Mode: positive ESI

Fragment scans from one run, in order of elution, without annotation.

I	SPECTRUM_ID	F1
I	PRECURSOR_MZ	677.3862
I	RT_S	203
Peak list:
73.0272=0.152
80.0529=0.124
87.0427=0.099
89.0579=0.668
102.0653=0.309
117.0887=0.064
124.0777=0.403
131.0680=0.070
133.0830=1.000
134.0869=0.062
137.0590=0.052
144.0740=0.275
146.0907=0.225
151.0348=0.073
155.0952=0.076
166.0859=0.267
168.1030=0.091
175.0919=0.061
177.1085=0.544
188.0988=0.156
190.1153=0.057
199.0907=0.068
210.1119=0.112
221.1331=0.163
232.1238=0.093
254.1384=0.069
349.1746=0.052
393.2021=0.055
437.2259=0.070
569.3046=0.054
613.3292=0.067
657.3525=0.086
//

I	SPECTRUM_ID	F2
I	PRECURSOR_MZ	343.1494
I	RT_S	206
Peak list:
91.0522=0.060
119.0485=0.101
125.0580=0.058
131.0832=0.335
137.0573=0.452
145.0620=0.134
147.0414=0.157
151.0371=1.000
151.0731=0.610
152.0397=0.091
152.0755=0.065
153.0520=0.098
159.0788=1.000
160.0822=0.100
162.0652=0.136
175.0713=0.078
176.0801=0.102
177.0893=0.100
187.0725=0.095
191.0663=0.070
191.1041=0.817
192.1066=0.093
202.0960=0.075
204.0755=0.473
205.0827=0.138
206.0903=0.087
219.0989=0.415
233.0919=0.114
261.0881=0.108
267.0980=0.106
293.1130=0.140
295.0927=0.112
310.1152=0.266
311.1204=0.063
325.1393=0.109
343.1497=0.105
//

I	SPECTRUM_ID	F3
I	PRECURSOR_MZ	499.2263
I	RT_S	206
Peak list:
89.0577=0.332
95.0478=0.477
133.0858=0.265
135.1152=0.207
147.0786=0.210
159.0786=0.295
171.1149=0.268
173.0939=0.318
183.0767=0.221
185.0948=0.672
197.0928=0.212
199.1104=0.215
225.0890=0.208
227.1034=0.213
237.1239=0.237
245.1154=0.279
249.1244=0.308
263.1375=0.266
265.1193=0.221
275.1384=0.293
277.1161=0.208
291.1332=0.264
293.1499=0.211
307.1293=0.208
319.1649=0.251
333.1790=0.321
337.1751=0.240
351.1898=0.388
361.1748=0.344
375.1909=0.277
379.1861=1.000
380.1900=0.262
393.2017=0.243
397.1945=0.516
403.1852=0.218
421.1970=0.262
//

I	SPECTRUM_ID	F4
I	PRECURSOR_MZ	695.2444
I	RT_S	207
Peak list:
89.0595=0.083
133.0854=0.099
137.0587=0.273
151.0381=1.000
152.0415=0.087
177.1112=0.047
231.0640=0.053
259.0956=0.118
297.1104=0.386
298.1143=0.078
307.0946=0.042
321.1110=0.080
323.1248=0.045
335.1265=0.043
339.1206=0.060
553.1819=0.055
677.2315=0.042
//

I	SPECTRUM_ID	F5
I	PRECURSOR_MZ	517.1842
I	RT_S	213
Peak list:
73.0295=0.092
89.0596=0.189
102.0678=0.066
124.0799=0.073
133.0854=0.226
137.0599=0.051
144.0755=0.042
146.0935=0.076
151.0387=1.000
152.0416=0.122
166.0900=0.047
177.1117=0.048
233.0728=0.047
//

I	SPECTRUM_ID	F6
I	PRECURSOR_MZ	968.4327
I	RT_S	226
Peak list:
133.0857=0.054
147.0441=0.070
396.1821=0.180
465.2381=0.095
816.3879=0.045
820.3826=0.081
821.3815=0.051
822.3946=1.000
823.3972=0.567
824.4039=0.151
968.4293=0.146
//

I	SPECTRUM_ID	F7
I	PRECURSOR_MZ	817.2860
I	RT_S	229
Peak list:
87.0462=0.057
89.0590=0.229
117.0906=0.074
124.0792=0.144
133.0868=0.546
137.0608=0.102
144.0756=0.109
146.0944=0.099
147.0667=0.054
151.0391=1.000
153.0543=0.659
155.0967=0.065
166.0906=0.072
177.1100=0.121
178.1194=0.053
188.1014=0.105
206.7737=0.050
210.1210=0.058
221.1359=0.053
232.1267=0.063
257.0791=0.057
259.0978=0.051
301.1072=0.067
328.0917=0.053
339.1244=0.105
362.1167=0.056
373.1048=0.057
497.1583=0.296
498.1715=0.117
499.1774=0.133
539.1689=0.054
645.2007=0.053
662.2252=0.128
663.2175=0.166
664.2234=0.108
802.4448=0.053
//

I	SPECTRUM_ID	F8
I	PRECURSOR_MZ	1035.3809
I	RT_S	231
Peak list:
89.0618=0.080
113.0611=0.059
121.0275=0.072
126.0557=0.074
137.0600=0.232
138.0561=0.191
151.0395=1.000
152.0400=0.135
183.1483=0.070
186.0741=0.073
204.0851=0.162
217.0838=0.059
233.0800=0.151
259.0924=0.060
274.0908=0.106
277.0885=0.061
307.0927=0.094
309.1121=0.086
321.1144=0.125
323.1274=0.121
327.1240=0.059
339.1204=0.144
347.1349=0.078
366.1350=0.070
367.1172=0.066
369.1340=0.074
401.1758=0.055
483.1783=0.170
525.1829=0.058
625.3539=0.056
651.2138=0.085
//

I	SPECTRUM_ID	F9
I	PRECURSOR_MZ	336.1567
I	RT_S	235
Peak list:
123.1154=0.127
124.1136=0.451
136.0526=1.000
137.0548=0.081
138.0505=0.372
159.1143=0.043
242.1373=0.053
279.0940=0.041
//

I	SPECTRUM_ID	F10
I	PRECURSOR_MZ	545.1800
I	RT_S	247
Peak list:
73.0291=0.043
89.0601=0.210
102.0677=0.111
124.0812=0.085
133.0849=0.157
137.0599=0.123
139.0331=0.041
140.0303=0.044
144.0773=0.104
151.0392=1.000
152.0439=0.069
153.0549=0.043
159.0795=0.045
166.0906=0.148
177.1115=0.165
183.0760=0.043
188.1020=0.047
210.1168=0.045
219.1018=0.077
221.1192=0.114
241.0854=0.066
254.1409=0.057
326.1173=0.047
333.1101=0.148
363.1190=0.064
364.1312=0.249
365.1379=0.122
411.2328=0.051
437.2362=0.054
447.2381=0.043
481.2606=0.042
499.1532=0.047
509.1844=0.079
527.1954=0.071
542.9741=0.053
543.1602=0.132
//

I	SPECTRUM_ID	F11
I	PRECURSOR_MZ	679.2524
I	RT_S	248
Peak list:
137.0597=0.757
138.0630=0.071
151.0390=0.584
153.0540=0.100
159.0418=0.196
163.0750=0.091
191.0707=0.089
205.1223=0.084
259.0962=0.074
261.0949=0.086
293.0780=0.069
297.1122=0.139
325.1080=0.159
337.1433=0.102
339.1230=0.091
348.1472=0.227
351.1564=1.000
352.1601=0.190
362.1147=0.177
363.1220=0.154
364.1311=0.516
365.1345=0.147
367.1223=0.142
370.1130=0.064
385.1320=0.192
401.1382=0.143
403.1425=0.106
493.1661=0.087
494.1711=0.068
524.1802=0.176
525.1904=0.236
526.1971=0.245
527.2051=0.189
528.2088=0.066
677.2378=0.120
679.2472=0.090
//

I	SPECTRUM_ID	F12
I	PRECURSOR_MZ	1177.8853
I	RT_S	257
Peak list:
339.2680=0.064
357.2790=1.000
358.2831=0.246
375.2891=0.156
785.5934=0.105
786.5974=0.048
//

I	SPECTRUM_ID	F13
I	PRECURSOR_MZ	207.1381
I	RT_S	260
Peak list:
91.0574=0.043
94.0416=0.054
105.0322=0.041
107.0507=0.057
122.0363=0.112
123.0444=0.698
133.0656=0.090
137.0598=0.797
138.0652=0.103
147.9815=0.058
160.9910=1.000
161.9940=0.124
165.9950=0.044
179.0018=0.571
180.0070=0.105
197.0131=0.256
//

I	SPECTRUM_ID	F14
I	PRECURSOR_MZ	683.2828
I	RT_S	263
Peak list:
73.0318=0.082
80.0533=0.066
89.0611=0.296
102.0680=0.068
124.0813=0.129
133.0853=0.282
137.0605=0.459
144.0779=0.174
151.0387=0.701
151.0748=0.746
152.0779=0.065
165.0912=0.109
166.0894=0.247
171.0802=0.133
177.1115=0.192
187.0751=0.087
188.1016=0.085
189.0912=0.253
203.1067=0.494
204.1095=0.101
205.0839=0.148
215.0700=0.079
233.0803=1.000
234.0833=0.190
311.1280=0.865
312.1296=0.125
327.1576=0.756
328.1609=0.152
329.1438=0.165
339.1204=0.188
340.1283=0.093
341.1063=0.067
354.1799=0.063
357.1349=0.978
358.1374=0.306
670.3608=0.067
//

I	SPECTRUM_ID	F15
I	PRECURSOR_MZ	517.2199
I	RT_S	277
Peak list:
104.1070=0.258
125.0002=0.076
142.9380=0.132
184.0736=1.000
502.3287=0.055
//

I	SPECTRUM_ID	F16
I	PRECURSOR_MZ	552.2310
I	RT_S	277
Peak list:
89.0589=0.054
124.0809=0.072
131.0646=0.045
133.0856=0.155
137.0619=0.088
144.0773=0.159
154.9324=0.045
160.9891=0.043
168.1068=0.043
174.0715=0.065
201.1651=0.059
210.1186=0.068
233.0692=0.094
263.0953=0.047
321.0282=0.059
366.1051=0.042
371.0913=0.042
395.2283=0.756
396.2276=0.162
397.2760=0.046
409.1736=0.054
413.2367=0.897
414.2415=0.294
417.1255=0.048
431.2457=0.182
432.2521=0.087
475.1926=0.044
493.1925=1.000
494.1956=0.263
495.1905=0.157
511.2037=0.935
512.2073=0.179
529.2125=0.359
530.2189=0.160
531.2021=0.043
533.1832=0.049
//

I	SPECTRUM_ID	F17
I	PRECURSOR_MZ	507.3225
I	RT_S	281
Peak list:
382.2361=0.045
383.2461=1.000
384.2506=0.400
385.2546=0.065
507.3235=0.178
//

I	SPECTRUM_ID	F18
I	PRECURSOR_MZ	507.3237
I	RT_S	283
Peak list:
137.0612=0.059
383.2457=1.000
384.2514=0.628
385.2533=0.116
507.3194=0.149
//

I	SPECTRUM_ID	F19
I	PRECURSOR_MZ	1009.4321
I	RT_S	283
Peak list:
89.0593=0.056
137.0572=0.250
138.0558=0.080
142.9413=0.054
151.0392=1.000
152.0420=0.070
203.1070=0.063
204.0865=0.060
205.1235=0.202
217.1249=0.107
259.0927=0.080
262.8815=0.103
309.1163=0.071
319.1317=0.062
337.1478=0.111
347.1270=0.052
349.1437=0.060
359.1295=0.074
377.1392=0.098
474.2102=0.053
483.1798=0.562
484.1842=0.183
513.1912=0.092
518.3216=0.113
534.2815=0.052
631.1564=0.099
632.2660=0.078
806.4830=0.051
992.4369=0.056
1007.4276=0.114
1009.4314=0.076
//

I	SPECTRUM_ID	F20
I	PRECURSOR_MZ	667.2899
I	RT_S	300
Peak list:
80.0546=0.082
89.0617=0.162
102.0678=0.180
124.0815=0.154
133.0847=0.202
137.0594=1.000
138.0609=0.079
139.0335=0.086
144.0802=0.096
146.0937=0.102
151.0385=0.372
151.0724=0.093
165.0901=0.168
166.0900=0.091
177.0932=0.104
177.1096=0.114
188.1039=0.070
191.1075=0.106
203.1094=0.187
205.1248=0.114
210.1176=0.091
254.1382=0.086
291.1037=0.077
307.1003=0.123
308.1015=0.070
339.1214=0.313
340.1320=0.077
473.1594=0.165
474.1646=0.116
475.1637=0.092
529.2177=0.075
622.0327=0.384
664.5453=0.079
665.2731=0.278
665.5345=0.103
667.2863=0.191
//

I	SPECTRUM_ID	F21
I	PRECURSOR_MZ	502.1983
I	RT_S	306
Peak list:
156.0100=0.180
203.1449=0.043
219.1740=1.000
220.1767=0.142
285.0189=0.088
364.1299=0.049
374.1794=0.081
487.1775=0.046
499.3899=0.059
502.2006=0.184
//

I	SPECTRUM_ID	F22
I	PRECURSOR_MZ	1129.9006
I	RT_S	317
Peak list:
323.2727=0.052
341.2841=0.152
359.2950=1.000
360.2985=0.285
//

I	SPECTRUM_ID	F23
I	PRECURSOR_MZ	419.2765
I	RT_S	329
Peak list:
129.0534=0.106
277.0658=0.183
278.0725=0.049
293.1368=0.059
321.2139=0.074
339.2265=0.087
393.1898=0.117
417.2277=0.267
419.2787=1.000
//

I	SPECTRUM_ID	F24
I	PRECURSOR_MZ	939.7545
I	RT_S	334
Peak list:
133.0857=0.052
144.0758=0.041
166.0895=0.041
264.8499=0.074
323.2565=0.285
339.2244=0.068
345.2370=0.160
346.2718=0.057
357.2325=0.296
358.2376=0.118
375.2454=0.132
639.4875=1.000
640.4904=0.272
641.4980=0.092
644.0176=0.105
839.9738=0.045
//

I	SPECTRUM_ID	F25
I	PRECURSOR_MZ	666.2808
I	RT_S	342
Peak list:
89.0579=0.055
133.0880=0.079
137.0592=0.105
151.0762=0.111
166.0904=0.081
177.1103=0.077
203.1075=0.110
217.0873=0.054
327.1584=0.094
339.1218=0.217
340.1304=1.000
341.1349=0.251
622.0331=0.054
663.4292=0.182
664.3870=0.049
664.4351=0.085
664.5387=0.071
//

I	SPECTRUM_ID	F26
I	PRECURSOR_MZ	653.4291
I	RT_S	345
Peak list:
173.0122=0.043
185.0099=0.056
189.0069=0.042
215.0583=0.262
217.0525=0.064
271.0836=0.238
273.0799=0.113
284.0912=0.074
289.0947=0.060
297.0998=0.044
299.1140=0.138
301.1086=0.046
351.1616=0.053
353.1783=0.544
354.1774=0.098
355.1783=0.354
356.1812=0.088
357.1736=0.128
370.1922=0.045
371.1880=1.000
372.1910=0.212
373.1894=0.440
374.1905=0.112
375.1850=0.194
391.1978=0.086
651.4285=0.119
653.4274=0.179
//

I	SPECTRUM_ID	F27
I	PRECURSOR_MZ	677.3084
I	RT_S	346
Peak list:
133.0872=0.072
159.0412=0.379
213.0889=0.130
349.1411=0.540
350.1460=0.133
351.1575=1.000
352.1598=0.186
353.1602=0.051
677.3112=0.682
//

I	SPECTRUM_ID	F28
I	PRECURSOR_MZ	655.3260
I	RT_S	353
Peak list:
89.0582=0.058
102.0677=0.047
133.0842=0.081
137.0597=0.897
138.0639=0.072
144.0777=0.090
145.0993=0.053
153.0544=0.141
159.0814=0.188
160.0842=0.047
163.0802=0.045
166.0941=0.059
173.0966=0.211
175.0771=0.160
175.1143=0.098
177.1103=0.064
191.1065=0.114
205.0737=0.060
205.1232=1.000
206.1217=0.066
207.1030=0.186
219.0979=0.043
283.2603=0.121
284.2677=0.044
312.1692=0.047
331.1729=0.044
437.2462=0.043
463.2126=0.162
625.3510=0.064
642.8594=0.059
651.9656=0.052
652.1620=0.108
652.3591=0.081
652.5649=0.055
652.7177=0.052
653.0542=0.067
//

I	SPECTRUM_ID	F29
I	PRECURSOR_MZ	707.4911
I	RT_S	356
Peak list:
87.0434=0.036
89.0596=0.080
102.0682=0.049
115.0767=0.042
124.0819=0.049
144.0787=0.079
164.9193=0.042
166.0891=0.080
177.1110=0.072
188.1027=0.033
210.1143=0.081
265.1617=0.040
283.2641=0.137
284.2646=0.049
309.2784=0.071
377.2142=0.049
481.2639=0.035
595.3349=0.040
694.0776=0.058
694.2354=0.057
694.4066=0.057
696.1857=0.063
704.6061=0.055
704.7939=0.123
705.0013=0.094
705.1931=0.070
705.3968=0.041
707.4935=1.000
//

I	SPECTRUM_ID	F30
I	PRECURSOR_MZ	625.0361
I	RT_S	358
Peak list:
477.9887=0.042
540.0060=0.114
622.0287=1.000
623.0316=0.167
//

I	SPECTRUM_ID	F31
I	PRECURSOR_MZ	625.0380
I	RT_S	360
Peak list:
540.0064=0.109
622.0286=1.000
623.0319=0.167
//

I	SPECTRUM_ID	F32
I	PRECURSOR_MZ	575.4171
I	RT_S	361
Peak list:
89.0595=0.080
117.9601=0.054
133.0853=0.120
138.0302=0.087
189.1655=0.065
210.1180=0.053
215.1262=0.055
575.4138=1.000
//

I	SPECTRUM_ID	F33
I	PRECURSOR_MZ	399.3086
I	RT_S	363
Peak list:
93.0699=0.019
113.9689=0.020
115.9620=0.103
117.9596=0.071
126.9658=0.026
131.9743=0.031
133.9702=0.024
309.9854=0.035
311.2937=0.043
353.9610=0.024
393.9709=0.025
399.3078=1.000
//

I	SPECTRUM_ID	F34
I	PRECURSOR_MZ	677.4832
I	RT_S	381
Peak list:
124.0802=0.071
133.0855=0.197
144.0785=0.092
166.0873=0.080
178.1189=0.050
232.1286=0.075
660.7601=0.054
660.9684=0.050
677.4786=1.000
//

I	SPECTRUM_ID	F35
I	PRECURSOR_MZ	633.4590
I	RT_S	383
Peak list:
89.0595=0.064
124.0796=0.050
133.0856=0.104
144.0786=0.154
177.1101=0.082
210.1157=0.075
617.1425=0.080
631.4503=0.155
633.4564=1.000
//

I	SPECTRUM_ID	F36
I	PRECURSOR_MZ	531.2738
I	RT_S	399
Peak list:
119.0855=1.000
133.0635=0.131
134.0677=0.068
136.0847=0.047
263.1237=0.130
529.4230=0.044
//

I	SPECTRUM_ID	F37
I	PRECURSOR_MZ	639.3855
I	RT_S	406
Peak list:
147.1164=0.055
239.0458=0.044
337.0248=0.237
393.0867=0.294
394.0898=0.056
469.1164=0.062
525.1804=0.361
526.1848=0.113
581.2422=1.000
582.2454=0.328
583.2452=0.069
637.3048=0.344
//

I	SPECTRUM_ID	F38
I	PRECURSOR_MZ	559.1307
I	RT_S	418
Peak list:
223.0637=0.042
225.0543=0.038
355.0726=0.057
357.0679=0.029
557.4513=0.028
559.1290=1.000
//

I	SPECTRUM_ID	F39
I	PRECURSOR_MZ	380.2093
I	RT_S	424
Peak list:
130.9999=0.221
140.9934=0.187
143.0004=0.130
144.9960=0.150
152.9973=0.197
153.0208=0.171
154.9916=0.125
155.0143=0.162
157.0139=0.101
167.0136=0.212
167.0362=0.293
169.0103=0.161
170.9951=0.565
172.9910=0.261
174.9896=0.521
181.0281=0.170
181.0520=0.311
183.0474=0.119
184.9852=0.317
185.0106=1.000
187.0056=0.241
189.0052=0.588
191.0027=0.171
193.0551=0.137
195.0683=0.136
199.0005=0.469
199.0268=0.222
201.0207=0.147
203.0204=0.192
209.0832=0.136
211.0767=0.108
213.0193=0.170
213.0409=0.133
239.0572=0.136
337.1712=0.151
339.1799=0.138
//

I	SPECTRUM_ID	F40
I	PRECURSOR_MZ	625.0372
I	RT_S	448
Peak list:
477.9893=0.051
540.0061=0.117
622.0288=1.000
623.0320=0.178
//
